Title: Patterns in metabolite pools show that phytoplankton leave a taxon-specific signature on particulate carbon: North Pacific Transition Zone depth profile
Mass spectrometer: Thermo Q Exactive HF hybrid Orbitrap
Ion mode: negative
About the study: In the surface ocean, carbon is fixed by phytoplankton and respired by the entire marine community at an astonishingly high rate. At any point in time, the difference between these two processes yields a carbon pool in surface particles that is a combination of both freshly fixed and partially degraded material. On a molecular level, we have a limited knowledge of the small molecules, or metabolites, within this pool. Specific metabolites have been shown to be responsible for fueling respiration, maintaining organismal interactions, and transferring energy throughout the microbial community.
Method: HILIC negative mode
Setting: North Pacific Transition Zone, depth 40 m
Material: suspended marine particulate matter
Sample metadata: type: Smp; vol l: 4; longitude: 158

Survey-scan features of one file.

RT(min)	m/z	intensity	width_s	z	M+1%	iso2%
11.69	477.162	3.2e5	13	-	-	-
11.69	390.121	1.7e5	6	-	-	-
11.69	92.024	1.5e5	6	-	-	-
11.69	98.024	1.2e5	11	-	-	-
11.69	133.051	7.0e4	10	-	-	-
11.69	160.896	6.5e4	6	-	-	-
11.71	388.123	3.4e5	12	-	-	-
11.71	127.896	3.2e5	199	-	-	-
11.71	249.977	2.9e5	94	-	-	-
11.71	128.032	2.8e5	17	-	-	-
11.71	191.056	2.0e5	8	-	-	-
11.71	157.015	1.1e5	10	-	-	-
11.71	143.034	1.0e5	17	-	-	-
11.71	166.029	9.6e4	6	-	-	-
11.72	165.019	3.7e5	39	-	-	-
11.72	433.076	3.3e5	11	-	-	-
11.72	127.050	1.9e5	10	-	-	-
11.72	126.935	9.7e4	27	-	-	-
11.72	418.002	7.4e4	6	-	-	-
11.74	60.957	2.8e5	39	-	-	-
11.74	225.796	1.6e5	21	-	-	-
11.74	466.124	1.3e5	17	-	-	-
11.74	86.024	7.0e4	10	-	-	-
11.75	241.012	2.0e5	10	-	-	-
11.75	61.009	1.3e5	46	-	-	-
11.75	187.061	1.1e5	22	-	-	-
11.77	195.051	4.8e5	11	-	-	-
11.77	128.034	1.6e5	15	-	-	-
11.77	60.974	1.5e5	6	-	-	-
11.77	184.007	6.0e4	10	-	-	-
11.77	124.990	5.9e4	19	-	-	-
11.78	60.870	4.5e5	7	-	-	-
11.78	280.104	2.6e5	8	-	-	-
11.78	60.979	1.2e5	16	-	-	-
11.78	199.805	8.1e4	11	-	-	-
11.78	183.963	6.9e4	9	-	-	-
11.80	61.027	2.5e5	17	-	-	-
11.81	331.116	4.8e5	8	-	-	-
11.81	287.126	1.4e5	5	-	-	-
11.83	60.948	3.0e5	30	-	-	-
11.83	61.036	2.5e5	53	-	-	-
11.83	227.558	1.4e5	7	-	-	-
11.83	61.037	1.1e5	23	-	-	-
11.83	143.071	9.1e4	9	-	-	-
11.84	194.997	4.6e5	8	-	-	-
11.84	243.001	3.3e5	7	-	-	-
11.84	85.028	1.1e5	31	-	-	-
11.84	91.039	8.4e4	10	-	-	-
11.86	129.018	2.2e5	12	-	-	-
11.86	154.062	1.2e5	21	-	-	-
11.86	161.045	1.0e5	23	-	-	-
11.87	61.017	3.8e5	5	-	-	-
11.87	113.035	1.0e5	8	-	-	-
11.87	88.003	9.6e4	18	-	-	-
11.89	60.974	1.6e5	9	-	-	-
11.90	83.024	3.6e5	22	-	-	-
11.90	114.019	1.1e5	9	-	-	-
11.90	80.974	9.3e4	7	-	-	-
11.90	185.045	9.0e4	10	-	-	-
11.92	61.003	2.0e5	24	-	-	-
11.95	208.935	1.5e5	28	-	-	-
11.95	135.944	1.2e5	19	-	-	-
11.95	88.039	1.2e5	20	-	-	-
11.95	226.054	9.3e4	22	-	-	-
11.97	92.927	2.7e5	39	-	-	-
11.97	148.051	1.7e5	21	-	-	-
11.97	213.784	1.4e5	18	-	-	-
11.97	108.937	1.4e5	44	-	-	-
11.97	157.015	9.9e4	14	-	-	-
11.97	284.268	9.4e4	14	-	-	-
11.97	81.045	8.1e4	7	-	-	-
11.97	222.791	8.0e4	31	-	-	-
11.97	173.045	7.1e4	6	-	-	-
12.00	227.561	2.0e5	30	-	-	-
12.00	168.050	1.1e5	31	-	-	-
12.01	224.013	1.2e5	35	-	-	-
12.03	156.943	1.0e5	11	-	-	-
12.07	155.059	7.9e4	17	-	-	-
12.09	143.071	7.0e4	15	-	-	-
12.12	146.045	4.8e5	8	-	-	-
12.12	61.027	2.7e5	20	-	-	-
12.12	286.070	1.8e5	7	-	-	-
12.12	61.010	1.2e5	9	-	-	-
12.15	61.017	4.1e5	9	-	-	-
12.17	409.001	1.5e5	10	-	-	-
12.17	60.974	1.5e5	15	-	-	-
12.17	123.055	1.0e5	10	-	-	-
12.17	158.008	1.0e5	10	-	-	-
12.17	191.019	9.2e4	5	-	-	-
12.19	116.928	3.6e5	9	-	-	-
12.19	136.891	2.9e5	10	-	-	-
12.19	267.073	2.0e5	7	-	-	-
12.19	157.050	1.6e5	7	-	-	-
12.19	154.062	8.9e4	4	-	-	-
12.20	227.561	1.7e5	32	-	-	-
12.20	329.125	1.1e5	13	-	-	-
12.20	88.039	1.1e5	9	-	-	-
12.20	404.015	9.7e4	8	-	-	-
12.20	173.045	9.0e4	15	-	-	-
12.22	272.999	2.0e5	10	-	-	-
12.22	92.024	1.7e5	25	-	-	-
12.22	118.040	1.1e5	12	-	-	-
12.22	88.003	1.1e5	81	-	-	-
12.22	72.992	9.4e4	8	-	-	-
12.22	81.045	8.6e4	6	-	-	-
12.23	193.072	4.7e5	10	-	-	-
12.23	274.997	2.1e5	9	-	-	-
12.23	170.996	1.9e5	18	-	-	-
12.23	244.142	1.3e5	8	-	-	-
12.23	272.008	1.1e5	6	-	-	-
12.25	237.125	1.3e5	58	-	-	-
12.25	175.061	1.1e5	12	-	-	-
12.26	377.086	1.8e5	24	-	-	-
12.28	350.868	1.5e5	34	-	-	-
12.28	85.028	8.9e4	18	-	-	-
12.29	241.012	8.3e4	9	-	-	-
12.29	184.007	7.6e4	6	-	-	-
12.31	68.013	1.6e5	10	-	-	-
12.31	136.051	1.4e5	11	-	-	-
12.31	121.051	1.2e5	13	-	-	-
12.31	82.029	1.0e5	10	-	-	-
12.32	132.056	4.1e5	13	-	-	-
12.32	227.559	2.6e5	9	-	-	-
12.32	142.916	2.4e5	54	-	-	-
12.32	94.924	2.3e5	11	-	-	-
12.32	61.009	2.0e5	45	-	-	-
12.32	60.979	2.0e5	7	-	-	-
12.32	74.961	1.8e5	63	-	-	-
12.32	138.019	1.5e5	6	-	-	-
12.32	216.135	1.5e5	8	-	-	-
12.32	174.088	1.2e5	7	-	-	-
12.32	135.944	1.2e5	19	-	-	-
12.32	226.054	1.2e5	26	-	-	-
12.34	61.027	2.5e5	33	-	-	-
12.36	61.036	2.4e5	18	-	-	-
12.36	156.943	1.3e5	16	-	-	-
12.36	135.894	8.4e4	15	-	-	-
12.36	134.046	8.2e4	10	-	-	-
12.36	162.960	6.6e4	8	-	-	-
12.37	124.006	1.6e5	24	-	-	-
12.37	173.828	1.3e5	7	-	-	-
12.37	157.015	1.0e5	37	-	-	-
12.40	283.265	3.6e5	193	-	-	-
12.40	213.784	1.4e5	9	-	-	-
12.42	188.056	3.7e5	7	-	-	-
12.42	144.975	8.7e4	6	-	-	-
12.42	143.071	8.4e4	8	-	-	-
12.43	171.831	3.4e5	12	-	-	-
12.43	116.928	3.3e5	4	-	-	-
12.43	71.013	2.3e5	10	-	-	-
12.43	161.045	1.7e5	8	-	-	-
12.45	61.998	1.7e5	12	-	-	-
12.47	60.976	1.6e5	26	-	-	-
12.47	168.043	1.5e5	32	-	-	-
12.48	93.034	2.1e5	27	-	-	-
12.48	243.001	2.0e5	7	-	-	-
12.48	184.007	8.7e4	7	-	-	-
12.48	114.019	6.2e4	7	-	-	-
12.50	375.132	1.3e5	5	-	-	-
12.50	218.035	1.3e5	15	-	-	-
12.50	339.905	1.3e5	72	-	-	-
12.50	72.992	1.1e5	19	-	-	-
12.50	284.268	1.0e5	5	-	-	-
12.51	194.997	3.6e5	8	-	-	-
12.51	388.123	3.0e5	10	-	-	-
12.51	164.071	2.0e5	5	-	-	-
12.51	70.945	1.7e5	9	-	-	-
12.51	244.060	1.4e5	11	-	-	-
12.51	416.146	1.4e5	9	-	-	-
12.51	350.868	9.3e4	7	-	-	-
12.53	433.076	4.2e5	9	-	-	-
12.53	435.074	3.4e5	10	-	-	-
12.53	272.055	3.1e5	7	-	-	-
12.53	352.147	3.0e5	9	-	-	-
12.53	148.050	1.8e5	10	-	-	-
12.53	86.024	1.1e5	17	-	-	-
12.54	671.213	4.8e5	6	-	-	-
12.54	109.040	4.6e5	11	-	-	-
12.54	83.024	4.5e5	8	-	-	-
12.54	145.051	3.4e5	5	-	-	-
12.54	91.029	2.4e5	16	-	-	-
12.54	136.051	1.7e5	15	-	-	-
12.54	134.035	1.7e5	9	-	-	-
12.54	107.024	1.6e5	7	-	-	-
12.54	95.024	1.6e5	8	-	-	-
12.54	121.051	1.5e5	6	-	-	-
12.54	124.051	1.3e5	14	-	-	-
12.54	149.060	1.3e5	6	-	-	-
12.54	206.001	9.4e4	12	-	-	-
12.56	117.018	1.4e5	119	-	-	-
12.57	60.870	4.7e5	10	-	-	-
12.59	293.100	1.9e5	6	-	-	-
12.59	337.064	1.9e5	7	-	-	-
12.59	499.200	1.8e5	7	-	-	-
12.59	486.092	1.7e5	7	-	-	-
12.59	101.035	1.3e5	70	-	-	-
12.60	331.047	1.4e5	7	-	-	-
12.60	357.135	1.2e5	10	-	-	-
12.62	163.062	1.5e5	12	-	-	-
12.62	202.003	1.2e5	12	-	-	-
12.63	168.027	3.2e5	13	-	-	-
12.63	256.237	1.2e5	54	-	-	-
12.63	80.974	8.6e4	8	-	-	-
12.65	204.004	2.3e5	14	-	-	-
12.65	61.998	1.5e5	11	-	-	-
12.65	225.987	8.7e4	15	-	-	-
12.66	124.006	1.2e5	33	-	-	-
12.70	160.061	2.6e5	7	-	-	-
12.70	451.123	1.3e5	7	-	-	-
12.71	169.833	3.1e5	7	-	-	-
12.71	61.009	1.7e5	16	-	-	-
12.71	108.936	1.0e5	7	-	-	-
12.71	112.998	7.9e4	7	-	-	-
12.71	100.960	7.6e4	10	-	-	-
12.73	415.146	1.9e5	7	-	-	-
12.74	60.974	1.6e5	42	-	-	-
12.76	273.039	1.6e5	6	-	-	-
12.76	60.977	1.6e5	11	-	-	-
12.76	78.958	9.5e4	20	-	-	-
12.77	189.989	2.0e5	8	-	-	-
12.77	114.019	1.2e5	13	-	-	-
12.77	309.032	8.7e4	5	-	-	-
12.79	115.003	1.6e5	16	-	-	-
12.79	61.005	1.5e5	8	-	-	-
12.79	343.119	1.3e5	10	-	-	-
12.82	154.012	3.2e5	10	-	-	-
12.82	227.562	1.7e5	13	-	-	-
12.82	187.987	1.2e5	8	-	-	-
12.82	211.001	9.6e4	10	-	-	-
12.82	159.029	9.5e4	4	-	-	-
12.82	91.039	7.7e4	9	-	-	-
12.83	131.034	2.3e5	15	-	-	-
12.83	194.005	9.8e4	8	-	-	-
12.83	98.024	8.7e4	10	-	-	-
12.83	199.170	7.2e4	4	-	-	-
12.85	161.045	1.6e5	11	-	-	-
12.85	217.083	1.4e5	11	-	-	-
12.85	211.971	1.2e5	6	-	-	-
12.87	195.811	1.2e5	8	-	-	-
12.88	61.036	1.8e5	14	-	-	-
12.90	74.961	1.9e5	45	-	-	-
12.90	171.067	1.1e5	14	-	-	-
12.91	140.919	2.5e5	96	-	-	-
12.91	145.051	2.1e5	15	-	-	-
12.91	123.056	1.2e5	6	-	-	-
12.91	102.055	9.0e4	10	-	-	-
12.93	94.924	1.7e5	16	-	-	-
12.93	85.028	1.2e5	14	-	-	-
12.93	213.073	1.0e5	15	-	-	-
12.95	171.831	3.3e5	26	-	-	-
12.96	199.170	1.2e5	12	-	-	-
12.96	226.054	8.9e4	27	-	-	-
12.98	91.029	1.8e5	16	-	-	-
12.98	148.051	1.7e5	11	-	-	-
12.98	82.040	1.3e5	9	-	-	-
12.98	86.024	1.0e5	18	-	-	-
12.98	133.051	8.9e4	9	-	-	-
12.98	215.074	7.1e4	7	-	-	-
12.99	558.065	2.2e5	8	-	-	-
12.99	173.828	1.2e5	23	-	-	-
12.99	180.926	8.7e4	12	-	-	-
13.01	306.050	1.5e5	11	-	-	-
13.01	248.054	1.5e5	32	-	-	-
13.04	98.024	1.2e5	12	-	-	-
13.04	124.051	8.1e4	8	-	-	-
13.05	61.027	2.9e5	55	-	-	-
13.05	196.065	8.3e4	14	-	-	-
13.07	224.013	1.5e5	12	-	-	-
13.07	143.071	1.2e5	36	-	-	-
13.09	213.784	1.5e5	37	-	-	-
13.09	101.035	1.4e5	58	-	-	-
13.10	167.836	4.9e5	38	-	-	-
13.10	60.870	4.8e5	13	-	-	-
13.10	116.928	2.5e5	9	-	-	-
13.12	138.019	1.5e5	25	-	-	-
13.13	80.974	1.4e5	18	-	-	-
13.15	92.927	2.3e5	7	-	-	-
13.15	227.562	1.8e5	18	-	-	-
13.16	157.015	1.1e5	25	-	-	-
13.18	207.051	1.7e5	8	-	-	-
13.23	171.006	3.4e5	15	-	-	-
13.23	60.948	3.0e5	10	-	-	-
13.23	61.036	2.8e5	13	-	-	-
13.24	120.037	1.7e5	8	-	-	-
13.24	230.126	9.5e4	7	-	-	-
13.26	77.054	4.8e5	7	-	-	-
13.26	132.056	3.1e5	23	-	-	-
13.26	143.107	3.0e5	165	-	-	-
13.26	145.051	2.3e5	12	-	-	-
13.26	61.009	1.7e5	38	-	-	-
13.26	102.027	1.6e5	7	-	-	-
13.26	135.944	1.3e5	39	-	-	-
13.26	275.126	1.2e5	6	-	-	-
13.26	108.937	1.2e5	27	-	-	-
13.26	120.056	1.2e5	8	-	-	-
13.26	95.024	9.4e4	7	-	-	-
13.28	60.979	1.4e5	4	-	-	-
13.28	129.019	1.3e5	11	-	-	-
13.28	131.035	1.2e5	7	-	-	-
13.28	157.050	9.1e4	10	-	-	-
13.28	171.067	8.8e4	8	-	-	-
13.29	421.076	3.8e5	10	-	-	-
13.31	606.076	3.4e5	8	-	-	-
13.31	73.028	3.2e5	84	-	-	-
13.32	61.003	3.1e5	12	-	-	-
13.32	91.029	2.1e5	22	-	-	-
13.32	351.042	9.3e4	19	-	-	-
13.34	215.033	2.5e5	8	-	-	-
13.34	61.010	1.3e5	7	-	-	-
13.37	157.123	3.3e5	101	-	-	-
13.38	179.056	3.3e5	9	-	-	-
13.41	61.027	3.0e5	22	-	-	-
13.45	82.029	1.7e5	8	-	-	-
13.45	157.015	1.1e5	10	-	-	-
13.45	248.055	1.0e5	13	-	-	-
13.46	333.060	4.8e5	8	-	-	-
13.46	205.035	3.0e5	8	-	-	-
13.46	171.139	1.6e5	35	-	-	-
13.46	86.024	9.7e4	8	-	-	-
13.48	101.023	4.7e5	16	-	-	-
13.48	108.937	1.6e5	18	-	-	-
13.49	167.997	2.3e5	9	-	-	-
13.49	100.970	1.4e5	20	-	-	-
13.51	192.998	1.3e5	9	-	-	-
13.51	350.868	1.3e5	42	-	-	-
13.51	91.039	9.5e4	11	-	-	-
13.52	116.906	7.8e4	9	-	-	-
13.54	221.060	1.6e5	6	-	-	-
13.56	61.036	2.3e5	6	-	-	-
13.57	61.010	2.1e5	36	-	-	-
13.57	227.561	2.0e5	17	-	-	-
13.57	60.974	1.6e5	34	-	-	-
13.57	60.974	1.6e5	6	-	-	-
13.57	167.057	1.4e5	49	-	-	-
13.60	224.013	9.6e4	8	-	-	-
13.62	346.057	1.3e5	30	-	-	-
13.62	98.024	8.6e4	12	-	-	-
13.63	243.018	1.3e5	15	-	-	-
13.65	74.961	1.4e5	18	-	-	-
13.65	199.170	1.0e5	17	-	-	-
13.66	255.233	4.8e5	165	-	-	-
13.68	61.002	3.7e5	7	-	-	-
13.68	116.906	1.5e5	41	-	-	-
13.68	226.054	1.4e5	20	-	-	-
13.69	144.975	1.1e5	29	-	-	-
13.69	166.957	1.0e5	26	-	-	-
13.72	61.004	2.3e5	11	-	-	-
13.74	126.935	9.5e4	11	-	-	-
13.76	157.051	1.0e5	6	-	-	-
13.76	95.024	8.5e4	8	-	-	-
13.77	322.045	1.7e5	11	-	-	-
13.79	82.029	1.4e5	6	-	-	-
13.80	83.024	3.5e5	8	-	-	-
13.80	75.008	2.9e5	197	-	-	-
13.80	61.003	1.8e5	6	-	-	-
13.82	64.000	1.3e5	5	-	-	-
13.83	350.868	1.3e5	43	-	-	-
13.83	91.039	1.1e5	8	-	-	-
13.85	87.008	2.3e5	45	-	-	-
13.87	91.021	3.4e5	47	-	-	-
13.87	158.008	9.5e4	8	-	-	-
13.88	71.013	1.4e5	17	-	-	-
13.88	100.970	1.3e5	27	-	-	-
13.88	256.237	8.8e4	13	-	-	-
13.90	132.056	3.6e5	16	-	-	-
13.90	91.029	2.4e5	10	-	-	-
13.90	60.974	1.9e5	9	-	-	-
13.90	213.073	1.2e5	22	-	-	-
13.90	143.071	1.1e5	20	-	-	-
13.90	248.054	9.9e4	14	-	-	-
13.91	121.029	4.4e5	20	-	-	-
13.91	72.992	1.5e5	8	-	-	-
13.91	259.023	1.4e5	18	-	-	-
13.91	237.125	1.2e5	20	-	-	-
13.91	74.024	1.2e5	15	-	-	-
13.91	199.170	7.8e4	7	-	-	-
13.93	89.023	2.6e5	17	-	-	-
13.94	225.796	1.8e5	55	-	-	-
13.94	88.003	1.6e5	16	-	-	-
13.96	223.798	3.0e5	68	-	-	-
13.96	157.015	1.2e5	29	-	-	-
13.97	61.027	2.9e5	24	-	-	-
13.97	138.019	1.3e5	33	-	-	-
13.99	87.044	2.9e5	117	-	-	-
14.00	82.029	1.4e5	8	-	-	-
14.02	134.894	1.1e5	5	-	-	-
14.05	142.916	1.1e5	14	-	-	-
14.05	181.014	1.1e5	8	-	-	-
14.05	91.039	8.4e4	8	-	-	-
14.07	241.012	3.2e5	7	-	-	-
14.07	60.957	3.1e5	48	-	-	-
14.07	227.562	2.0e5	18	-	-	-
14.07	60.979	1.9e5	22	-	-	-
14.07	216.830	1.9e5	29	-	-	-
14.07	145.014	1.3e5	9	-	-	-
14.07	167.057	1.2e5	10	-	-	-
14.07	206.047	1.2e5	11	-	-	-
14.08	101.060	2.6e5	166	-	-	-
14.08	426.023	1.9e5	17	-	-	-
14.08	168.050	1.1e5	19	-	-	-
